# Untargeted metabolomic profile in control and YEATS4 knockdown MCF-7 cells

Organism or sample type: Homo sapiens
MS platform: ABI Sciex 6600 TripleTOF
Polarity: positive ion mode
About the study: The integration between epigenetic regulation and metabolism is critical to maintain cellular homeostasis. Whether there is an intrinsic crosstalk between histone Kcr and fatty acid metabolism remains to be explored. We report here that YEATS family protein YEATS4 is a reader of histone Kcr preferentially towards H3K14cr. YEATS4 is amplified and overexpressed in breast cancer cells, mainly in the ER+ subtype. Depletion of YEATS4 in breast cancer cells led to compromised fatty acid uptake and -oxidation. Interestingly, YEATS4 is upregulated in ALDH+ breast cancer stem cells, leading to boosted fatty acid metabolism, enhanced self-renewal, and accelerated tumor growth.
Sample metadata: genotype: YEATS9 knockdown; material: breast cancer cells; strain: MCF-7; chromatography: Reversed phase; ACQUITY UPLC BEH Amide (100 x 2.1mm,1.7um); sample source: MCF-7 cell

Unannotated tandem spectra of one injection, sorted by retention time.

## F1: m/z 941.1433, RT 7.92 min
[785.1082, 100]
[755.7517, 97]
[731.7292, 75]
[785.4507, 66]
[708.7306, 52]
[709.0599, 36]
[755.4388, 36]
[675.7174, 29]
[676.0462, 29]
[738.4086, 29]
[804.1235, 29]
[72.0822, 22]
[652.0222, 22]
[652.3740, 22]
[652.6935, 22]
[709.3930, 22]
[737.7404, 22]
[738.0840, 22]

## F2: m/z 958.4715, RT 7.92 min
[958.4804, 100]
[941.3971, 16]
[941.5178, 16]
[708.7306, 12]
[755.7633, 12]
[184.0760, 8]
[709.0674, 8]
[732.0942, 8]
[737.7404, 8]
[755.4117, 8]
[785.0963, 8]
[785.4232, 8]
[827.8042, 8]
[939.1346, 8]
[941.2806, 8]
[255.9424, 4]
[293.8614, 4]
[313.0501, 4]

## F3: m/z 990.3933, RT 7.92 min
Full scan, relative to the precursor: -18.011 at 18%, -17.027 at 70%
[325.1247, 100]
[487.1896, 60]
[649.2440, 41]
[958.4673, 30]
[811.3209, 24]
[163.0670, 12]
[184.0798, 12]
[504.1949, 12]
[606.3608, 12]
[631.9396, 12]
[958.6501, 12]
[958.9504, 12]
[973.3790, 12]
[85.0279, 6]
[110.9391, 6]
[127.0420, 6]
[250.8084, 6]
[259.1246, 6]

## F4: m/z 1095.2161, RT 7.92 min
[184.0779, 100]
[325.1323, 100]
[487.1834, 100]
[649.2584, 100]
[668.1837, 100]
[67.9364, 50]
[214.2219, 50]
[252.0809, 50]
[320.3203, 50]
[537.0788, 50]
[588.4103, 50]
[613.1974, 50]
[657.5172, 50]
[669.8449, 50]
[771.7454, 50]
[791.5241, 50]
[805.0085, 50]
[816.8304, 50]

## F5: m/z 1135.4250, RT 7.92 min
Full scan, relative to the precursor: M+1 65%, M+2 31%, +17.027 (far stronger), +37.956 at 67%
[325.1273, 100]
[487.1865, 74]
[649.2548, 36]
[811.3049, 36]
[973.3527, 36]
[163.0670, 24]
[298.9399, 24]
[1102.4823, 24]
[1103.2010, 24]
[71.9688, 12]
[79.9183, 12]
[95.0647, 12]
[124.9863, 12]
[145.0486, 12]
[176.8232, 12]
[194.1148, 12]
[212.7783, 12]
[472.5605, 12]

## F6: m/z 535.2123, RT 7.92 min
[277.1199, 100]
[148.0668, 75]
[130.0518, 50]
[406.1709, 50]
[52.9772, 25]
[73.9906, 25]
[125.8756, 25]
[161.1917, 25]
[251.7730, 25]
[299.8834, 25]
[343.1233, 25]
[368.9340, 25]
[389.1300, 25]
[408.4229, 25]
[503.9834, 25]
[327.0026, 21]
[327.1271, 21]
[328.0276, 21]

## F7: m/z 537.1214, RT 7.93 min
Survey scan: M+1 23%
[136.0658, 100]
[428.0576, 37]
[508.0330, 36]
[437.1628, 33]
[410.0519, 13]
[282.0570, 10]
[293.1029, 10]
[335.1006, 10]
[159.0612, 8]
[177.0326, 8]
[261.1396, 8]
[342.0282, 8]
[491.1776, 8]
[60.0458, 5]
[102.0550, 5]
[120.0830, 5]
[129.1079, 5]
[130.0566, 5]

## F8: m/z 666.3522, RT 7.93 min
[666.3503, 100]
[428.0517, 55]
[566.2159, 55]
[163.0688, 42]
[325.1323, 42]
[437.1658, 42]
[508.0267, 42]
[136.0690, 28]
[137.0709, 28]
[145.0554, 28]
[232.8126, 28]
[233.0893, 28]
[282.0641, 28]
[317.0237, 28]
[429.0555, 28]
[526.0879, 28]
[543.1046, 28]
[544.0974, 28]

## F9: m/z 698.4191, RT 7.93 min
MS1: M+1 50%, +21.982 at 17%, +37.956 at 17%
[698.4159, 100]
[504.2926, 55]
[310.1872, 23]
[195.1245, 11]
[666.3611, 11]
[666.8655, 11]
[86.1017, 6]
[122.9334, 6]
[184.0798, 6]
[191.1908, 6]
[221.0886, 6]
[292.1701, 6]
[295.1227, 6]
[325.1247, 6]
[341.2645, 6]
[343.0686, 6]
[395.7532, 6]
[407.2366, 6]

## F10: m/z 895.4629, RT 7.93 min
[504.2926, 100]
[698.4196, 100]
[103.9319, 67]
[184.0798, 67]
[696.3487, 67]
[878.4068, 67]
[887.4058, 67]
[57.9368, 33]
[63.0478, 33]
[104.1340, 33]
[151.1886, 33]
[168.0651, 33]
[208.1096, 33]
[223.1076, 33]
[286.1384, 33]
[292.1149, 33]
[310.1748, 33]
[322.9187, 33]

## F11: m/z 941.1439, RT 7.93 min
[785.1041, 100]
[755.7632, 51]
[708.7305, 50]
[675.7100, 35]
[652.3738, 28]
[709.0710, 28]
[737.7556, 28]
[755.4232, 28]
[785.4427, 28]
[827.7879, 28]
[676.0425, 21]
[709.3966, 21]
[731.7329, 21]
[761.4067, 21]
[785.7815, 21]
[804.1074, 21]
[804.4502, 21]
[70.0645, 14]

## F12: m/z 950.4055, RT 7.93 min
[184.0779, 100]
[941.4012, 100]
[528.2240, 67]
[646.3466, 67]
[747.4025, 67]
[755.4155, 67]
[755.7632, 67]
[756.0955, 67]
[756.4317, 67]
[785.4388, 67]
[828.1276, 67]
[900.5116, 67]
[941.1425, 67]
[941.6514, 67]
[274.0962, 33]
[296.7570, 33]
[308.1041, 33]
[325.1728, 33]
